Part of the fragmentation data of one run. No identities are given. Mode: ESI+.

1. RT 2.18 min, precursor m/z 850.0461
Mass:
218.9702,225.1043,227.9282,229.9364,267.0176,277.1422,299.9180,309.0346,319.9316,351.8788,358.9429,388.9872,442.4511,508.9365,560.8002,617.8281,644.0200,669.3947,725.8483,807.9988,809.0184,850.0503
Relative intensity:
17,18,14,14,14,15,14,14,15,17,17,15,19,14,13,17,13,16,15,100,29,36

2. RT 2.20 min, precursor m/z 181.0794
Mass:
84.9377,88.9309,95.9753,97.9697,105.0328,106.0412,120.0799,123.0419,123.1129,124.0515,133.0663,139.9630,141.9575,155.0152,157.9735,159.9718,162.9419,170.9699,176.0062,177.9782
Relative intensity:
3,5,6,7,100,5,2,7,3,3,2,3,10,4,3,21,3,4,4,2

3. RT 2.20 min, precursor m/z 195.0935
Mass:
97.0318,97.9881,101.0661,105.0352,110.0699,123.0412,130.9645,135.0419,137.0481,137.1265,138.0654,139.0740,147.0512,149.1309,151.9367,165.0064,169.1334,170.9482,195.0910
Relative intensity:
9,6,8,6,5,7,10,4,6,6,12,6,7,7,3,7,4,10,100

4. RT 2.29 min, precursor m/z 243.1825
Mass:
102.0903,119.0318,123.1188,135.9833,141.9590,143.0053,145.0511,165.9941,176.0136,184.9715,185.0415,185.1228,191.0403,197.1248,199.0291,200.1291,213.0144,215.0632,219.0199,226.0504,228.1126,243.1800
Relative intensity:
65,15,16,20,45,22,19,24,17,18,30,17,20,16,15,14,19,16,18,18,15,100

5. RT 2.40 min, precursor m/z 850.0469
Mass:
126.0526,130.0476,155.9806,167.0742,175.9877,185.9500,195.0926,232.9843,246.9165,254.9702,284.0546,339.9373,439.9725,444.9832,446.9847,463.9339,637.9959,654.3417,666.9111,808.0029,809.0226,850.0580
Relative intensity:
16,12,13,13,12,13,24,37,22,18,14,13,13,11,13,12,11,11,12,100,23,30

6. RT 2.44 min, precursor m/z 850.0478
Mass:
112.0353,195.0859,204.0776,234.9674,246.9269,274.1069,302.1564,440.0245,451.9527,506.9794,508.9130,547.0069,582.0668,587.8954,587.9835,606.0512,742.0875,742.9852,793.9885,808.0028,809.0115,850.0520
Relative intensity:
9,10,10,9,9,9,11,9,11,9,13,10,9,10,11,12,9,11,10,100,16,16

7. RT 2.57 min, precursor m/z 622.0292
Mass:
125.9912,204.9760,212.9165,227.9283,228.9114,245.9371,247.9326,248.9143,254.9249,269.9368,274.9290,290.9261,311.9437,331.9528,351.9552,393.9749,413.9735,455.9890,477.9925,540.0043,541.0068,622.0303
Relative intensity:
3,3,2,2,2,3,4,3,2,2,2,2,2,4,2,2,3,2,2,10,2,100

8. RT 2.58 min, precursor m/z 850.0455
Mass:
157.0950,166.0493,171.1119,232.9821,245.9434,274.0943,282.0713,299.9241,313.1583,319.9350,366.1884,400.9625,438.0272,524.0759,660.7552,723.0258,807.8855,808.0032,808.9977,823.0421,843.9280,850.0446
Relative intensity:
10,8,7,29,8,8,7,10,9,12,9,12,19,10,8,8,12,100,17,8,9,16

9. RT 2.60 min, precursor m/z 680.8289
Mass:
122.0686,138.0577,159.0902,161.0983,173.0900,174.0901,210.0501,214.1186,223.0672,232.9856,241.1285,242.1531,248.9886,280.1415,298.1546,368.2261,390.1504,396.0004,456.8601,530.7453,585.7707,680.8263
Relative intensity:
14,16,39,12,25,14,14,14,16,28,15,14,16,13,18,19,17,13,17,13,14,100

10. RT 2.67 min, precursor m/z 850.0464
Mass:
138.1006,211.9419,236.9635,291.9380,326.1120,348.0314,397.2310,452.4589,456.9898,520.9941,563.9700,635.5238,664.8160,680.9565,690.3289,727.8427,760.5262,762.5846,774.0514,808.0082,809.0135,841.3505
Relative intensity:
11,12,13,12,13,12,14,14,12,12,14,18,14,18,12,12,11,13,13,100,57,14

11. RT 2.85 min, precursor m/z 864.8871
Mass:
104.1085,129.1010,189.0831,201.0782,201.1219,202.1107,230.1486,302.1110,322.8603,327.6783,328.8165,372.8920,509.7372,594.4858,639.0030,692.1520,711.8311,727.8159,827.3546,855.0656,857.3795,864.8887
Relative intensity:
24,43,48,20,32,20,28,22,22,21,23,20,25,22,23,29,26,27,24,22,25,100

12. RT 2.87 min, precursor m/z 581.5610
Mass:
136.0755,165.0559,166.0562,168.0691,182.0811,207.1014,214.0849,239.1032,241.1256,282.1636,307.1316,325.1717,393.7070,417.2486,506.6879,525.9581,526.3047,526.6146,531.3095,548.9766,563.3082,572.3160
Relative intensity:
78,27,29,24,100,20,20,74,35,41,28,19,26,23,36,24,83,44,28,30,27,30

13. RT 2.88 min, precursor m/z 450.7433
Mass:
86.0979,167.0931,185.1003,187.1452,188.1429,203.0701,213.0936,215.1402,268.9948,279.0888,296.9687,300.9948,328.2002,329.1250,330.1658,331.1663,340.9669,341.0216,344.1830,426.0139,426.9475,433.2338
Relative intensity:
19,8,8,100,8,12,11,63,8,8,9,10,8,13,35,14,10,9,9,10,8,9

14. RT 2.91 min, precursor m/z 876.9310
Mass:
110.0726,112.0364,138.0522,146.1032,167.0402,172.0627,177.1161,186.0754,197.0456,204.0914,267.1212,274.0920,292.1019,360.7727,426.2374,473.1008,493.0696,721.6140,808.6426,809.1441,809.6331,843.7243
Relative intensity:
23,23,19,19,33,24,19,33,51,23,20,100,94,22,25,19,28,20,25,24,28,21

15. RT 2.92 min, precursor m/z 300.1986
Mass:
81.0713,95.0850,99.0425,102.0922,103.0916,107.0852,123.1175,145.0499,159.0646,173.1313,193.1389,202.1105,203.1146,206.1480,207.0574,216.0469,216.1237,217.1272,234.0046,234.1729,250.1559,300.1985
Relative intensity:
4,4,5,30,5,4,29,3,13,4,100,10,4,7,3,3,22,4,4,6,4,98

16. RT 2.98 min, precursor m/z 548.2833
Mass:
86.0939,102.0533,120.0813,133.9691,144.0696,208.9707,223.1172,239.1179,241.0441,244.1239,257.0111,283.1417,294.1904,295.0569,432.8739,445.2505,466.0240,504.2995,510.9731,526.9977,536.5871,548.2785
Relative intensity:
24,16,28,16,19,17,23,19,17,18,18,21,41,19,17,21,19,21,22,30,21,100

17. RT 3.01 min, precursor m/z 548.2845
Mass:
110.0691,159.0720,221.1510,240.1678,253.1230,262.7786,265.1468,294.1775,308.1004,320.1657,323.1364,371.8953,401.2385,404.8813,471.5085,504.2878,509.6512,524.2303,526.9991,543.8890,545.4621,548.2830
Relative intensity:
11,8,8,14,8,8,8,16,8,10,8,9,8,9,8,13,11,9,11,9,11,100

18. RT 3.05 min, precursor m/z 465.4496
Mass:
129.1041,136.0766,137.0544,152.9580,154.9390,167.1580,171.0416,182.0844,183.1529,202.0827,226.0423,240.1079,249.1661,265.1400,294.1809,358.2180,368.1494,412.2408,446.2716,456.2050,459.7151,462.8861
Relative intensity:
17,100,16,18,13,13,14,45,13,16,13,16,15,13,16,14,23,14,14,15,22,16

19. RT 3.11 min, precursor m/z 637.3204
Mass:
84.0431,121.0284,126.0532,129.1029,136.0768,138.0533,144.0657,159.0785,167.0322,168.0682,199.1066,204.0859,207.1136,215.0522,226.1550,274.0932,292.1058,293.1100,630.3505,630.6763,631.0190,631.3456
Relative intensity:
17,20,13,34,60,13,19,15,17,20,13,35,15,13,17,100,27,13,16,22,22,19

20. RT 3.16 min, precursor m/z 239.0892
Mass:
84.9607,122.0915,149.0116,150.0141,154.9674,175.9780,191.0324,193.9897,196.9932,197.0328,206.0724,216.8647,229.9614,233.0634,236.0870,239.0901
Relative intensity:
9,8,5,6,5,5,10,6,5,12,5,5,5,7,9,100

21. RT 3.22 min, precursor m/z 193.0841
Mass:
81.0690,86.0990,105.0365,109.1006,119.0185,138.0628,148.9282,149.1345,150.9364,151.0468,164.0751,167.9527,175.1079,177.0511,193.0826
Relative intensity:
46,36,27,28,39,32,39,35,25,21,31,20,32,26,100

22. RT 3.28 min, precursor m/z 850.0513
Mass:
129.0986,186.0732,197.1200,210.9178,256.0804,299.9283,302.6677,304.1841,311.1631,330.1516,347.1191,380.8084,452.0428,471.9370,604.0172,675.9807,680.3478,710.9236,786.0382,808.0112,808.9754,809.0237
Relative intensity:
13,13,16,13,15,32,16,19,13,18,13,12,15,13,17,20,14,17,14,100,21,16

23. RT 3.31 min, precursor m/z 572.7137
Mass:
84.0843,110.0720,133.0623,143.0840,155.0784,173.1285,197.1324,200.1015,201.1252,244.1300,257.1280,285.1367,291.0436,341.1961,386.2263,420.2490,432.0763,479.1438,509.5961,510.2794,526.7841,555.8303
Relative intensity:
17,31,19,18,30,100,22,28,46,18,20,18,20,18,17,26,20,22,23,22,21,20

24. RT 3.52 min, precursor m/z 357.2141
Mass:
85.0313,102.0897,115.0373,123.1180,143.0591,143.0951,144.9939,173.0906,202.1092,210.9265,213.0253,216.1265,242.1469,243.0900,245.1545,250.1227,250.1528,258.0034,273.0369,292.2083,323.2228,357.2129
Relative intensity:
7,6,8,32,7,37,8,7,24,8,6,34,6,5,5,9,100,5,7,10,7,92

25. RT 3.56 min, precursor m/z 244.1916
Mass:
104.1079,128.9905,130.1218,131.0865,161.1054,163.0729,164.0531,167.1418,169.0802,170.0672,175.0321,180.0706,181.1195,189.0513,190.0403,198.1847,199.1877,209.1530,211.1089,221.1588,221.9763,244.1935
Relative intensity:
10,8,11,9,9,8,10,11,10,10,8,9,8,9,9,60,11,8,8,10,9,100

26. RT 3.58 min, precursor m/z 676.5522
Mass:
83.0640,84.0823,101.0689,110.0717,173.1190,213.0876,215.1372,240.1286,267.1044,271.1384,335.2187,364.6885,430.1660,563.2943,583.3084,623.8400,630.3192,642.5014,666.4537,668.3752,673.7604,676.5513
Relative intensity:
11,20,12,13,13,11,18,15,15,11,18,11,10,13,12,11,13,11,12,14,11,100

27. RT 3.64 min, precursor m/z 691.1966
Mass:
110.0723,195.0750,201.0829,207.1596,230.1173,246.1589,333.1642,396.7343,499.3089,500.7695,513.7634,514.0585,581.8404,631.8417,648.3488,656.3491,659.9387,680.5469,680.7503,681.3433,684.9474,691.1967
Relative intensity:
33,28,21,16,17,19,19,19,17,18,20,19,16,20,18,19,18,32,38,21,23,100

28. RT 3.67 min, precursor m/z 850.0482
Mass:
84.0432,120.0838,194.0000,201.1259,204.0903,228.1834,228.9124,296.1000,301.1218,303.0404,328.9961,360.1763,391.1063,675.9843,790.8182,800.8007,808.0000,808.9943,829.1705,836.1293,839.9104,846.9882
Relative intensity:
14,16,11,11,10,12,12,10,10,10,11,10,12,13,11,14,100,14,11,12,12,11

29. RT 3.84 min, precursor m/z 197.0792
Mass:
85.0641,128.0166,131.9559,133.9687,141.0496,147.0752,153.9687,154.1205,158.0011,172.0548,173.9955,178.1215,179.1017,181.1170,183.1484,197.0800
Relative intensity:
10,11,4,13,9,8,9,13,10,11,7,9,7,9,6,100

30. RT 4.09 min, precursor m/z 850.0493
Mass:
120.0809,155.0872,187.1443,188.1012,213.0891,215.1397,237.9621,302.1248,334.1299,344.1773,347.1055,359.0356,387.1407,457.2564,682.5736,731.4292,732.3704,776.2714,807.9957,808.9630,809.0182,838.4315
Relative intensity:
17,26,35,15,23,17,17,17,16,23,18,16,16,17,22,15,19,16,100,17,38,20

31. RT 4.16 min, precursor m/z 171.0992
Mass:
84.9645,85.0649,107.0802,109.0979,119.0009,119.0463,120.0513,122.9709,149.9404,164.9887,171.1002
Relative intensity:
21,9,7,7,9,9,14,10,17,4,100

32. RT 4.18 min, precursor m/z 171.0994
Mass:
88.9508,90.9028,97.0659,107.0714,112.0837,119.0894,129.0651,131.9276,134.1056,147.0423,154.0845,168.0194,171.1011
Relative intensity:
9,4,9,5,10,8,8,4,8,12,10,7,100

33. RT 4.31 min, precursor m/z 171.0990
Mass:
79.0467,98.9856,127.0291,131.9519,149.9391,150.0043,153.0914,165.0121,171.1003
Relative intensity:
11,8,5,8,8,10,6,10,100

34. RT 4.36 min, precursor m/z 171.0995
Mass:
84.9587,97.0683,99.0127,100.9886,113.0990,119.0523,130.0056,131.9313,143.9975,146.9993,149.9417,151.9787,153.1234,154.0348,154.9644,155.1041,165.0071,168.0390,171.0978
Relative intensity:
5,5,6,5,7,7,6,12,4,7,3,5,10,3,6,6,11,3,100

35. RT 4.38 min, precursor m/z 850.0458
Mass:
82.9447,86.0951,87.0988,104.1054,227.9243,256.0925,272.0766,305.0051,311.2120,324.1836,358.6775,412.8783,471.9596,605.9576,668.4236,675.9725,789.3915,791.1843,795.0825,808.0007,847.6132,850.0555
Relative intensity:
8,7,8,18,8,7,9,7,9,7,8,7,9,8,7,15,8,9,7,100,12,19

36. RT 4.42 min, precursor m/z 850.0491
Mass:
84.0431,86.0963,102.0728,129.1015,159.1287,166.1572,170.0431,203.0656,299.9283,353.0368,444.9778,461.7390,473.8859,638.9659,684.9509,743.5397,785.9636,799.5997,803.2582,807.9943,842.5630,846.5943
Relative intensity:
16,9,10,9,11,9,12,10,11,10,10,11,11,12,10,13,15,16,12,100,11,13

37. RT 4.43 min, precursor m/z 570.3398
Mass:
104.0722,104.1040,121.0664,156.0775,157.0187,181.0939,184.0733,201.8870,270.0225,297.0199,311.8688,320.1491,355.0840,390.2200,408.9783,412.2099,444.9990,446.0836,452.2471,552.3401,553.2484,570.3343
Relative intensity:
10,30,9,8,8,12,100,12,11,10,9,10,8,8,8,36,11,9,10,19,10,93

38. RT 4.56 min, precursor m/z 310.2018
Mass:
85.0279,93.0681,121.0998,139.0063,143.0832,150.0953,166.9563,179.0715,190.1297,191.0855,212.9705,217.8402,219.1638,223.0627,247.0880,251.1309,255.0854,258.0621,271.2158,284.0833,296.2707,310.2038
Relative intensity:
64,5,8,5,6,6,5,7,5,5,5,5,6,6,6,17,9,6,6,5,7,100

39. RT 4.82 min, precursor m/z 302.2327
Mass:
85.0294,107.0890,129.0742,133.0618,138.9987,151.0750,155.0848,155.1060,167.0687,169.9557,176.9516,188.9434,200.1009,202.9149,208.8579,213.0838,243.1622,244.1634,277.0980,281.0626,300.2695,302.2344
Relative intensity:
61,18,11,15,10,12,9,7,12,8,7,8,9,9,7,7,60,10,7,11,10,100

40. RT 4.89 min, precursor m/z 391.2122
Mass:
100.0737,131.0021,149.0979,160.1258,177.0868,197.1346,207.0949,210.0428,229.1194,251.1500,265.1411,283.0939,283.1548,303.1043,313.1807,330.2414,331.2546,345.2049,361.2024,373.1135,375.2285,391.2087
Relative intensity:
22,19,16,26,17,17,17,19,20,16,15,16,22,22,15,16,16,15,16,15,16,100

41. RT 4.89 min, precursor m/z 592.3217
Mass:
104.1081,125.0003,184.0728,187.0797,202.1503,258.1059,259.0281,273.9324,309.9794,398.1555,399.2114,438.2625,493.1295,496.4800,503.0576,504.2728,506.2663,522.2691,531.2059,557.2966,574.3232,590.2961
Relative intensity:
38,10,100,11,10,15,9,10,10,13,11,10,12,11,10,17,12,11,12,10,22,19

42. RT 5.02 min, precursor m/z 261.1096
Mass:
94.0371,95.0474,100.9935,101.0582,109.1034,113.9659,131.0496,151.0741,160.9894,161.1310,168.9783,174.9880,188.1507,190.9939,202.9849,203.0481,207.1385,241.0173,243.1409,244.1351,249.0916,261.1122
Relative intensity:
5,8,7,8,11,7,5,14,6,6,9,6,11,6,6,8,7,7,8,8,6,100

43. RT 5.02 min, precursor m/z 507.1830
Mass:
113.9635,131.9733,136.0744,136.9211,151.0786,177.9504,199.0238,213.9703,327.1719,343.1384,363.1795,407.1163,425.1325,426.1343,441.1022,443.1418,444.1464,461.1468,466.1569,484.1659,485.1749,502.1858
Relative intensity:
38,19,16,25,20,34,19,25,21,25,24,26,28,25,23,100,65,32,45,35,27,20

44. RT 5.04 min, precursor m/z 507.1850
Mass:
131.9763,136.9222,154.9293,195.1176,195.9582,253.1967,270.1957,327.1664,328.1653,343.1404,345.1765,361.1438,363.1889,425.1401,443.1404,444.1460,461.1516,464.1082,466.1632,484.1663,485.1679,502.1780
Relative intensity:
27,71,68,23,22,32,25,47,25,37,26,44,22,28,100,45,47,36,29,35,30,35

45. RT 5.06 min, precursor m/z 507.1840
Mass:
113.9654,136.9211,154.9345,155.1080,167.0883,172.9422,195.9610,197.1320,211.9359,234.9487,253.1942,309.1534,327.1621,361.1489,363.1808,425.1263,443.1406,444.1471,464.1257,485.1553,502.1744,507.1897
Relative intensity:
11,16,16,9,9,16,10,16,9,12,12,10,12,11,24,20,100,10,15,11,10,11

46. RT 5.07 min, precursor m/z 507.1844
Mass:
136.9213,154.9348,172.9413,190.9534,193.9234,211.9365,213.9656,253.1940,308.9681,329.1689,330.1761,343.1402,425.1252,426.1292,443.1376,444.1439,445.1405,464.1270,466.1595,484.1454,502.2018,505.1955
Relative intensity:
85,30,23,17,20,19,30,49,18,22,20,37,34,22,100,19,21,21,26,24,18,20

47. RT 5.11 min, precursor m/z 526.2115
Mass:
136.9196,213.9700,214.9651,249.1503,315.1546,327.1576,337.2477,345.1681,346.1788,352.2155,369.1232,407.1231,413.1322,425.1306,442.4477,443.1421,444.1387,461.1526,465.1219,483.1243,483.1740,484.1750
Relative intensity:
53,14,15,15,13,14,12,14,11,12,11,44,12,21,12,100,24,18,11,18,16,15

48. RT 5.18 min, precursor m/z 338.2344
Mass:
93.0711,105.0716,111.0772,119.0824,140.0436,145.0468,151.1007,162.0590,174.1425,179.0842,192.9858,202.1109,209.1800,223.0948,237.1076,243.0263,267.0500,286.9748,320.2313,322.1914,331.2060,338.2314
Relative intensity:
9,7,10,11,11,8,8,9,7,7,7,7,9,8,13,7,7,8,8,9,7,100

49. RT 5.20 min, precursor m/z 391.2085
Mass:
79.0557,85.0910,99.0442,109.0698,135.0749,149.0270,169.0496,217.1072,223.0936,225.0427,247.0831,250.1682,254.2001,279.2292,307.1661,337.1645,340.2438,353.2531,365.3697,367.1781,389.1848,391.2139
Relative intensity:
11,13,11,10,12,13,17,11,11,13,11,15,11,12,10,12,13,10,20,10,21,100

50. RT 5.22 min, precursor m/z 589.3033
Mass:
102.0797,104.1054,124.9986,154.9321,159.0090,184.0751,211.1243,255.2105,271.9155,283.1531,313.0330,347.1819,374.2766,374.8246,375.9637,377.0914,384.6694,395.2444,464.2166,558.3268,587.5331,589.2946
Relative intensity:
7,11,8,8,6,100,7,11,5,6,5,6,10,7,9,6,6,6,12,9,7,8

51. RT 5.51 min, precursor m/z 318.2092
Mass:
76.0208,77.0043,77.0408,85.0328,94.0330,123.1202,133.1009,162.1038,169.0152,177.0945,191.1765,207.1754,224.9281,239.1201,255.1706,257.2186,267.1617,300.1793,300.2110,303.1621
Relative intensity:
16,53,6,20,100,14,26,10,6,10,13,14,4,13,14,14,8,20,30,4

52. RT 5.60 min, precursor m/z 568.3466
Mass:
113.0253,119.0868,150.1319,175.1512,184.0715,211.1413,212.1618,256.2218,322.2646,324.9421,339.2682,356.2938,357.2929,363.1818,374.3094,392.3143,393.3231,472.9483,532.3422,546.8170,551.3268,568.3525
Relative intensity:
11,10,10,13,58,12,10,17,16,12,21,100,42,12,36,28,11,12,17,15,15,17

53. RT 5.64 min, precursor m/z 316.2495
Mass:
83.0532,85.0284,97.0634,121.0995,126.1266,155.0585,155.0869,157.0629,159.1102,187.1102,187.1500,201.1297,211.1474,219.1380,241.1019,255.1543,265.1129,271.2079,284.0543,314.1801,314.2383,316.2538
Relative intensity:
16,47,17,18,19,26,30,16,17,16,30,25,16,19,19,22,23,20,21,19,17,100

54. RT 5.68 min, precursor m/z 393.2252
Mass:
87.0424,113.0609,121.0632,130.0839,145.0977,149.0186,152.9884,163.1051,167.1073,175.0797,189.1327,193.0896,205.1246,214.1664,245.0899,273.1832,285.1924,380.7637,384.1680,391.1999,391.2749,393.2210
Relative intensity:
9,9,15,15,11,9,11,10,10,9,12,10,9,11,12,10,10,10,9,16,12,100

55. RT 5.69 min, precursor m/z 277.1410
Mass:
84.0845,84.9615,86.0955,109.1011,119.0835,125.0630,126.0891,145.0484,169.0954,175.0723,193.1373,202.1084,219.0564,219.1755,231.0487,231.9880,238.2205,245.1511,253.1477,261.1852,265.9727,277.1407
Relative intensity:
13,16,9,13,9,10,9,9,14,10,12,12,16,14,11,15,9,9,11,15,12,100

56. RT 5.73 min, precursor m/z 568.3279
Mass:
104.1062,124.9995,173.1137,184.0743,230.0231,279.0930,283.0125,329.0602,340.1455,342.1167,355.1035,359.1165,372.2330,373.2670,412.2212,470.2463,480.2355,529.2068,534.3206,545.2413,566.0497,568.3218
Relative intensity:
34,15,7,100,8,11,8,12,9,10,9,15,8,8,10,11,20,9,8,8,9,48

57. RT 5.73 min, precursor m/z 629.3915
Mass:
120.0817,141.0255,146.0996,159.1169,184.0738,187.1071,225.1625,239.1242,255.2151,280.0929,282.0458,363.3084,381.3170,397.3075,399.3228,400.3362,538.2471,557.3502,558.3545,575.3447,593.3745,594.3767
Relative intensity:
18,32,21,20,29,28,21,21,19,19,18,36,100,23,46,26,40,21,21,30,26,19

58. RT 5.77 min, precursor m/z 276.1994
Mass:
81.0728,86.1062,93.0715,105.0667,105.9554,123.0030,139.1101,143.0844,163.1532,173.0472,181.1595,200.0258,201.0442,213.1611,219.0513,229.1593,240.1827,259.1749,259.2532,260.1706,261.1613,276.2019
Relative intensity:
15,22,24,19,14,19,13,20,54,34,16,25,48,12,30,19,24,100,17,13,8,22

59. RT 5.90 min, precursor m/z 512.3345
Mass:
76.0408,104.1056,104.9813,107.0838,109.1022,159.0231,175.0119,175.1492,184.0724,185.1302,242.0095,308.9461,311.2561,315.2404,337.2309,356.8984,402.1298,414.3000,421.2485,494.3283,495.3189,512.3386
Relative intensity:
20,41,13,8,11,7,8,8,100,12,7,9,22,7,7,7,7,7,7,15,7,86

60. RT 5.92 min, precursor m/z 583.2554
Mass:
104.1085,105.1092,115.0513,115.9687,128.0671,129.1022,136.9276,164.9872,184.0738,187.0981,196.1811,227.0262,281.1254,281.9908,297.1226,298.1312,311.1326,315.0340,373.0441,377.0298,427.0319,583.2598
Relative intensity:
15,16,9,11,9,9,11,12,12,10,9,10,9,8,26,11,9,10,11,9,9,100

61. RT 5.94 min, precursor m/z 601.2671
Mass:
83.0479,86.0999,104.1086,119.0894,173.1249,184.0725,186.0918,226.1138,258.1076,258.9967,285.1258,299.1397,300.1331,301.1472,303.1500,304.1388,377.1835,384.0316,421.2628,507.2273,526.6582,541.2654
Relative intensity:
6,9,20,7,6,35,7,7,8,6,8,100,10,7,7,7,9,8,6,9,8,6

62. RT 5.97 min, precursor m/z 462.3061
Mass:
114.0279,123.1185,129.1488,147.1161,159.1057,165.1611,173.9850,178.1329,184.0691,226.2275,226.2557,228.2590,262.2470,268.2641,270.2829,282.1312,285.1047,286.2740,287.2819,288.2920,344.9027,352.0623
Relative intensity:
5,4,5,7,4,6,4,4,8,4,25,7,5,78,5,5,4,100,15,5,6,4

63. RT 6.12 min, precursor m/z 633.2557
Mass:
211.0837,229.1048,230.0762,255.1124,273.1299,297.1291,299.1402,301.1418,313.1320,323.8680,326.1275,335.1536,369.1450,390.1511,415.6705,429.1698,481.2303,574.2109,583.2598,584.2590,624.3229,633.2580
Relative intensity:
8,7,6,8,8,11,34,8,6,6,9,7,6,6,6,7,6,9,17,9,6,100

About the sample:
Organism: Homo sapiens
Mass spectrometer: maXis 4G
Preparation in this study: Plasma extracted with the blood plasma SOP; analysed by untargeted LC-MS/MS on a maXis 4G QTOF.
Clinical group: healthy
Material: blood plasma
Title: Nobel twin study blood plasma
Repository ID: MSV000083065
